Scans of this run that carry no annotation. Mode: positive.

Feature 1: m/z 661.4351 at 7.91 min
large, > 30 % at m/z 661.436; 229.152.
medium, 10–30 % at m/z 230.154.
small, ≤ 10 % at m/z 659.393; 389.183; 339.283.

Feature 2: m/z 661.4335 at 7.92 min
large, > 30 % at m/z 661.435; 229.153.
medium, 10–30 % at m/z 230.155.
small, ≤ 10 % at m/z 389.183; 339.283.

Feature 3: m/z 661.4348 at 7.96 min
large, > 30 % at m/z 661.432; 229.152.
medium, 10–30 % at m/z 339.290.
small, ≤ 10 % at m/z 659.375; 658.479; 389.175; 360.225; 303.224; 230.159.

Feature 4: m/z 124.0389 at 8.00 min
large, > 30 % at m/z 124.039.
small, ≤ 10 % at m/z 84.960.

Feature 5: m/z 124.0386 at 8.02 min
large, > 30 % at m/z 124.039.
small, ≤ 10 % at m/z 117.958.

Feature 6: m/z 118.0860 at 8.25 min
large, > 30 % at m/z 118.086.
medium, 10–30 % at m/z 117.063.

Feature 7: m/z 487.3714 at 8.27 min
large, > 30 % at m/z 487.375.
medium, 10–30 % at m/z 485.332; 484.327; 341.300.
small, ≤ 10 % at m/z 478.229; 466.317; 441.136; 404.442; 396.248; 373.233; 343.309; 313.270; 312.314; 297.072; 290.191; 284.151; 266.093; 251.037; 155.008; 147.119; 121.100; 79.054.

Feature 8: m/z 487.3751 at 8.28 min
large, > 30 % at m/z 487.375.
medium, 10–30 % at m/z 485.319; 343.311.
small, ≤ 10 % at m/z 485.373; 484.335; 470.280; 467.302; 466.327; 426.716; 411.794; 395.138; 379.190; 342.307; 341.300; 338.193; 251.203; 239.238; 201.147; 177.128; 157.100; 95.087; 79.004.

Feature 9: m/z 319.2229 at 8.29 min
large, > 30 % at m/z 319.222.
small, ≤ 10 % at m/z 317.666; 317.223; 315.184; 309.693; 309.195; 287.122; 281.157; 279.151; 238.978; 225.157; 207.174; 194.974; 189.092; 180.901; 179.138; 163.147; 158.070; 147.032; 137.026; 131.002; 109.104.

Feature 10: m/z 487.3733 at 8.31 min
large, > 30 % at m/z 487.376.
medium, 10–30 % at m/z 485.325.
small, ≤ 10 % at m/z 484.327; 482.158; 481.212; 462.791; 438.220; 361.266; 357.228; 343.302; 343.264; 342.303; 341.303; 339.241; 313.264; 251.196; 251.021; 209.150; 201.048; 189.156; 171.126; 81.068.

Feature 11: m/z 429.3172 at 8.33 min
large, > 30 % at m/z 429.319; 149.096.
medium, 10–30 % at m/z 427.360.
small, ≤ 10 % at m/z 427.246; 426.354; 397.757; 369.195; 366.302; 358.226; 315.235; 312.225; 309.278; 285.133; 278.147; 204.174; 150.028; 135.103; 119.087; 115.031; 109.100; 91.053; 85.029.

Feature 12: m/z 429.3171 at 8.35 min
large, > 30 % at m/z 429.317.
medium, 10–30 % at m/z 427.359; 366.297; 149.095.
small, ≤ 10 % at m/z 427.783; 426.352; 377.124; 373.315; 364.403; 362.283; 351.718; 336.689; 324.323; 320.292; 280.106; 167.085; 166.049; 151.034; 149.029; 139.108; 125.997; 86.036.

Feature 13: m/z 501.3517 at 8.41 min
large, > 30 % at m/z 501.351; 327.288.
medium, 10–30 % at m/z 499.342.
small, ≤ 10 % at m/z 499.386; 499.298; 499.251; 498.349; 485.311; 466.320; 463.326; 393.189; 351.206; 333.290; 328.285; 254.248; 214.178; 209.145; 195.114; 179.063; 177.110; 97.101; 97.072.

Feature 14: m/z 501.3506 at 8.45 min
large, > 30 % at m/z 501.352; 499.323; 327.286.
medium, 10–30 % at m/z 499.376; 481.282; 463.281; 328.287.
small, ≤ 10 % at m/z 498.324; 472.491; 463.338; 462.243; 455.283; 407.256; 353.280; 329.302; 265.244; 259.167; 254.261; 201.776; 167.109; 149.135; 144.083.

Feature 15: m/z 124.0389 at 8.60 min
large, > 30 % at m/z 124.040.
small, ≤ 10 % at m/z 115.961.

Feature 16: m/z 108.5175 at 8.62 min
large, > 30 % at m/z 96.012; 87.005.
medium, 10–30 % at m/z 105.032; 98.014; 97.019; 95.035; 86.008; 78.000.
small, ≤ 10 % at m/z 93.020; 86.960.

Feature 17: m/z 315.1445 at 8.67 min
large, > 30 % at m/z 313.283; 303.018; 299.257; 297.328; 294.099; 263.148; 258.067; 256.128; 255.217; 255.102; 231.052; 211.159; 207.109; 179.087; 147.080; 141.095; 130.999; 102.969; 99.081; 85.102; 83.086; 75.041.

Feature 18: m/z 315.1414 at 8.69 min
large, > 30 % at m/z 315.143; 299.253.
medium, 10–30 % at m/z 313.294; 313.275; 313.232; 313.198; 304.681; 295.019; 285.198; 281.148; 249.183; 228.984; 228.122; 219.044; 213.163; 192.953; 162.994; 154.941; 151.059; 125.098; 102.969; 75.045.

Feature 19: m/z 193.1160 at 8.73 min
large, > 30 % at m/z 193.119; 180.109; 177.131; 175.081; 171.959; 168.846; 162.049; 152.012; 135.041; 131.001; 119.001.

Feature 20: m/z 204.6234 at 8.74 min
large, > 30 % at m/z 202.118; 193.115; 149.012.
medium, 10–30 % at m/z 202.076; 185.029; 167.022; 159.124; 146.060; 146.049; 135.116; 95.085.
small, ≤ 10 % at m/z 195.120; 188.003; 150.132; 147.018; 133.101; 109.102.

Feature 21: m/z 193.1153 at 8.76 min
large, > 30 % at m/z 177.981; 177.125; 167.024; 152.946; 149.982; 146.972; 135.046; 130.999; 125.064; 118.975.

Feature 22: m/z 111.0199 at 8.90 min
large, > 30 % at m/z 107.009; 99.012; 96.012; 87.004.
medium, 10–30 % at m/z 109.019; 106.011; 99.941; 97.083; 97.009; 84.017; 77.999.
small, ≤ 10 % at m/z 88.022.

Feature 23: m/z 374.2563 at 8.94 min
large, > 30 % at m/z 374.258.
medium, 10–30 % at m/z 337.270; 337.205.
small, ≤ 10 % at m/z 372.279; 357.271; 355.254; 320.192; 293.153; 263.231; 261.066; 245.235; 245.153; 206.126; 204.082; 185.049; 175.028; 167.023; 149.012; 131.000; 121.106; 81.070; 79.054.

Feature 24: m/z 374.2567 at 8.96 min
large, > 30 % at m/z 374.257; 337.208.
medium, 10–30 % at m/z 355.223; 345.286; 263.233; 223.046; 203.184; 199.173; 167.026; 149.014; 131.003; 112.028.
small, ≤ 10 % at m/z 357.254; 353.954; 332.132; 298.224; 277.214; 195.007; 193.037; 173.064; 149.135; 112.087.

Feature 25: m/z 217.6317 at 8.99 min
large, > 30 % at m/z 206.124; 197.120; 149.009; 130.999.
medium, 10–30 % at m/z 216.108; 205.124; 194.980; 192.122; 185.116; 174.100; 167.016; 160.120; 133.006; 106.074; 98.975; 96.090; 93.068; 82.079.
small, ≤ 10 % at m/z 197.082; 194.048; 161.135; 139.007.

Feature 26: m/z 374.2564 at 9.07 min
large, > 30 % at m/z 374.257.
medium, 10–30 % at m/z 337.202; 131.001.
small, ≤ 10 % at m/z 355.212; 338.206; 337.271; 319.194; 263.235; 245.225; 243.145; 206.123; 197.121; 175.153; 167.022; 161.131; 149.011; 141.125; 123.115; 109.101; 95.085; 83.087; 81.069.

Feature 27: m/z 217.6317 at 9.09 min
large, > 30 % at m/z 206.121; 197.119; 167.022; 149.010; 131.002; 81.070.
medium, 10–30 % at m/z 109.104; 95.084.
small, ≤ 10 % at m/z 215.130; 207.123; 206.072; 192.116; 186.047; 175.148; 137.116; 133.095; 123.116; 100.987; 97.065; 93.070; 91.056; 79.053.

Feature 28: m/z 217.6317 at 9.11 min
large, > 30 % at m/z 206.124; 197.118.
medium, 10–30 % at m/z 198.119; 167.022; 149.010; 131.000.
small, ≤ 10 % at m/z 215.121; 208.120; 207.132; 175.150; 81.072.

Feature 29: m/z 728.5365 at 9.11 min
large, > 30 % at m/z 377.265.
medium, 10–30 % at m/z 551.897; 551.400; 378.267; 374.759; 374.256.
small, ≤ 10 % at m/z 337.205.

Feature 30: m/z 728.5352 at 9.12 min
large, > 30 % at m/z 377.265.
medium, 10–30 % at m/z 551.399; 378.267; 374.257.
small, ≤ 10 % at m/z 551.891; 374.758; 337.202.

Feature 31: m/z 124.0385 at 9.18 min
large, > 30 % at m/z 124.087; 124.038.
medium, 10–30 % at m/z 123.090; 123.052.
small, ≤ 10 % at m/z 123.033.

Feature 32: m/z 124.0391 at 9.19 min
large, > 30 % at m/z 124.087; 124.040.
medium, 10–30 % at m/z 123.091; 123.055.

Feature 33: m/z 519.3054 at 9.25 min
large, > 30 % at m/z 519.307.
medium, 10–30 % at m/z 517.361; 251.026; 194.998; 176.987.
small, ≤ 10 % at m/z 517.271; 516.386; 516.335; 503.415; 501.388; 499.330; 484.349; 427.260; 389.319; 341.297; 250.188; 205.154; 201.108; 155.009; 147.118; 133.099; 99.083.

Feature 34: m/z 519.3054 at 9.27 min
large, > 30 % at m/z 519.305; 517.345.
medium, 10–30 % at m/z 517.391; 516.366; 516.339; 251.028; 195.004; 176.992; 131.001.
small, ≤ 10 % at m/z 517.304; 502.391; 501.389; 500.332; 499.346; 487.427; 483.380; 385.177; 374.254; 259.196; 243.176; 200.095; 79.006.

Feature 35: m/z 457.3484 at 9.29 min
large, > 30 % at m/z 457.350.
small, ≤ 10 % at m/z 455.349; 447.726; 439.352; 439.289; 401.318; 373.288; 366.330; 345.185; 317.178; 289.169; 278.956; 271.081; 259.240; 255.139; 212.203; 202.151; 195.099; 143.085; 135.000; 121.101; 115.036.

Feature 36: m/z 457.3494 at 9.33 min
large, > 30 % at m/z 457.349.
small, ≤ 10 % at m/z 447.327; 435.244; 413.281; 396.208; 330.152; 311.203; 308.252; 297.134; 264.147; 257.105; 233.083; 223.203; 182.991; 179.073; 177.998; 177.095; 151.111; 125.032; 115.037; 85.031; 81.071.

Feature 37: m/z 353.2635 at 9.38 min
large, > 30 % at m/z 351.759; 351.295; 351.262; 351.141; 344.223; 331.309; 329.160; 317.228; 317.157; 290.256; 287.198; 259.090; 239.237; 235.170; 203.022; 190.015; 187.010; 175.060; 165.093; 155.088; 83.087; 77.011.

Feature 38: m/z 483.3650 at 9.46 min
large, > 30 % at m/z 483.365.
medium, 10–30 % at m/z 481.370.
small, ≤ 10 % at m/z 481.322; 481.306; 481.255; 480.308; 457.152; 427.340; 415.362; 354.221; 330.208; 321.186; 303.281; 300.211; 282.199; 245.144; 198.060; 187.115; 163.147; 118.087; 117.068; 115.037.

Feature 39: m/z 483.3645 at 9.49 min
large, > 30 % at m/z 483.361.
medium, 10–30 % at m/z 481.364.
small, ≤ 10 % at m/z 481.293; 480.327; 451.340; 391.310; 369.228; 350.320; 350.259; 331.211; 317.187; 313.206; 312.289; 225.042; 205.122; 201.159; 199.088; 183.115; 181.117; 179.072; 133.104; 115.038.

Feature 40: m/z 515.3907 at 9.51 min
large, > 30 % at m/z 515.391; 350.756; 350.257.
medium, 10–30 % at m/z 513.359; 351.259; 331.215; 231.141; 223.049; 142.024.
small, ≤ 10 % at m/z 473.301; 387.245; 359.264; 314.207; 313.203; 295.190; 240.138; 218.094; 149.010; 112.028.

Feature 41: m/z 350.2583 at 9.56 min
large, > 30 % at m/z 350.255; 331.211.
medium, 10–30 % at m/z 329.159; 313.201; 295.196; 240.145; 175.147; 131.000; 112.027.
small, ≤ 10 % at m/z 348.711; 332.300; 331.285; 322.209; 245.111; 223.049; 199.067; 169.057; 131.089; 114.026; 105.069; 93.021; 81.072.

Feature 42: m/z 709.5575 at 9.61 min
large, > 30 % at m/z 379.281; 353.265.
medium, 10–30 % at m/z 380.283; 354.267.
small, ≤ 10 % at m/z 541.414; 363.266.

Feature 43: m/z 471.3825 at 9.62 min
large, > 30 % at m/z 471.380.
medium, 10–30 % at m/z 419.241; 363.170.
small, ≤ 10 % at m/z 469.818; 469.328; 469.277; 452.284; 450.321; 442.324; 417.275; 415.357; 364.173; 358.116; 313.271; 307.104; 263.185; 252.054; 251.044; 205.118; 188.100; 147.080; 98.105.

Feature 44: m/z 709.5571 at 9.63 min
large, > 30 % at m/z 379.281; 353.266.
medium, 10–30 % at m/z 380.286; 354.268.
small, ≤ 10 % at m/z 528.403; 363.264.

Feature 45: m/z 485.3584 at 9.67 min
large, > 30 % at m/z 485.358.
medium, 10–30 % at m/z 483.365; 321.276.
small, ≤ 10 % at m/z 483.539; 482.391; 449.255; 441.254; 420.249; 415.068; 412.143; 322.277; 313.263; 291.230; 281.206; 279.179; 277.218; 197.082; 195.138; 187.067; 137.059; 123.117; 105.070.

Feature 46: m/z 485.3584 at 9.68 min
large, > 30 % at m/z 485.358.
medium, 10–30 % at m/z 483.361.
small, ≤ 10 % at m/z 482.366; 471.344; 469.305; 466.350; 331.214; 322.279; 321.273; 313.266; 313.182; 290.181; 263.163; 261.046; 247.138; 227.808; 197.079; 197.050; 182.054; 159.893; 125.067; 124.122.

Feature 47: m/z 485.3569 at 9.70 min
large, > 30 % at m/z 485.358.
medium, 10–30 % at m/z 483.378; 321.275.
small, ≤ 10 % at m/z 483.334; 482.352; 482.325; 469.333; 465.408; 464.295; 439.320; 400.809; 387.220; 329.197; 323.281; 322.263; 307.185; 290.184; 263.123; 218.910; 197.077; 165.095; 118.859.

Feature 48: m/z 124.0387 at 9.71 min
large, > 30 % at m/z 124.039.
small, ≤ 10 % at m/z 79.054.

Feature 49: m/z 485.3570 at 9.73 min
large, > 30 % at m/z 485.358; 483.377.
medium, 10–30 % at m/z 483.345; 321.275.
small, ≤ 10 % at m/z 483.266; 482.661; 482.299; 469.333; 469.293; 432.370; 339.176; 328.839; 323.157; 301.218; 262.187; 218.130; 206.039; 191.108; 190.121; 173.091; 139.045; 95.086.

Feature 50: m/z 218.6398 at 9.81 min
large, > 30 % at m/z 217.102; 207.130; 131.001.
medium, 10–30 % at m/z 198.117; 195.055; 167.021; 161.133; 149.134; 149.013; 83.089.
small, ≤ 10 % at m/z 208.131; 196.957; 176.105; 167.148; 162.118; 148.066; 136.111; 135.112; 132.004; 130.958; 93.072; 84.090.

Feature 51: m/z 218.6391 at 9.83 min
large, > 30 % at m/z 217.104; 207.131; 149.009; 131.000.
medium, 10–30 % at m/z 216.138; 198.118; 167.020; 149.130; 134.004; 121.099; 98.978; 81.071.
small, ≤ 10 % at m/z 148.984; 123.114; 95.089.

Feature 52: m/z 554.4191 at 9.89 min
large, > 30 % at m/z 376.774; 376.270.
medium, 10–30 % at m/z 554.414; 377.276; 357.226; 339.218.
small, ≤ 10 % at m/z 552.361; 551.396; 533.392; 515.431; 395.248; 378.273; 377.779; 376.661; 375.265; 358.234; 355.292; 340.218; 321.208; 244.150; 169.097; 126.022.

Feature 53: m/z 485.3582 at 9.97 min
large, > 30 % at m/z 485.358; 483.380.
small, ≤ 10 % at m/z 483.315; 482.368; 339.211; 187.036; 162.025; 157.086; 116.072; 85.030.

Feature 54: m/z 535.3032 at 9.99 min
large, > 30 % at m/z 535.299.
medium, 10–30 % at m/z 142.024.
small, ≤ 10 % at m/z 533.410; 533.364; 532.363; 489.269; 471.352; 465.367; 441.247; 435.348; 397.387; 385.202; 376.278; 365.245; 343.268; 339.217; 208.062; 182.023; 173.126; 153.089; 148.009; 119.079.

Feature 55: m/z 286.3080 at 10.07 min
large, > 30 % at m/z 286.306.
medium, 10–30 % at m/z 276.141; 218.100; 130.123.
small, ≤ 10 % at m/z 241.005; 233.897; 229.063; 216.112; 207.142; 199.027.

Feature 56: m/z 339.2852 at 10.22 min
large, > 30 % at m/z 339.285; 337.268.
small, ≤ 10 % at m/z 312.749; 114.094.

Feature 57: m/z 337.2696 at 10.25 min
large, > 30 % at m/z 337.271.
small, ≤ 10 % at m/z 335.282; 335.147; 331.222; 317.719; 317.197; 316.657; 314.210; 308.900; 306.170; 303.241; 294.226; 292.069; 265.192; 263.094; 257.068; 255.147; 192.882; 149.061; 137.133; 131.933; 125.093.

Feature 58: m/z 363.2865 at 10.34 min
large, > 30 % at m/z 363.285.
small, ≤ 10 % at m/z 361.278; 361.258; 361.196; 346.205; 328.821; 317.132; 308.105; 302.114; 240.232; 219.130; 201.076; 170.104; 169.098; 166.981; 159.119; 158.959; 151.096; 149.098; 121.087; 84.082; 83.087.

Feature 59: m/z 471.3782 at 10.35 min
large, > 30 % at m/z 471.379; 469.326.
medium, 10–30 % at m/z 187.035.
small, ≤ 10 % at m/z 468.360; 467.303; 399.338; 397.228; 395.220; 365.247; 355.223; 341.237; 319.183; 299.254; 264.272; 205.119; 201.164; 197.081; 195.176; 184.043; 179.068; 163.095; 124.127.

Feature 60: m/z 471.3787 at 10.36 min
large, > 30 % at m/z 471.377; 469.324.
medium, 10–30 % at m/z 187.035.
small, ≤ 10 % at m/z 468.310; 463.326; 450.379; 447.315; 429.192; 415.363; 371.249; 327.167; 315.231; 275.200; 219.081; 202.165; 159.116; 144.085; 133.101; 132.102; 121.101; 107.085; 97.100.

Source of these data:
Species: Mus musculus
Acquired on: maXis
Method: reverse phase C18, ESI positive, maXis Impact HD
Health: FVB, NASH driven HCC, no IgA
Time: 5 months
Strain: FVB
Antibiotics: none
Genotype: Iga knockout
Material: feces
Treatment: high-fat diet
Extract: ethanol-water (9:1)
Title: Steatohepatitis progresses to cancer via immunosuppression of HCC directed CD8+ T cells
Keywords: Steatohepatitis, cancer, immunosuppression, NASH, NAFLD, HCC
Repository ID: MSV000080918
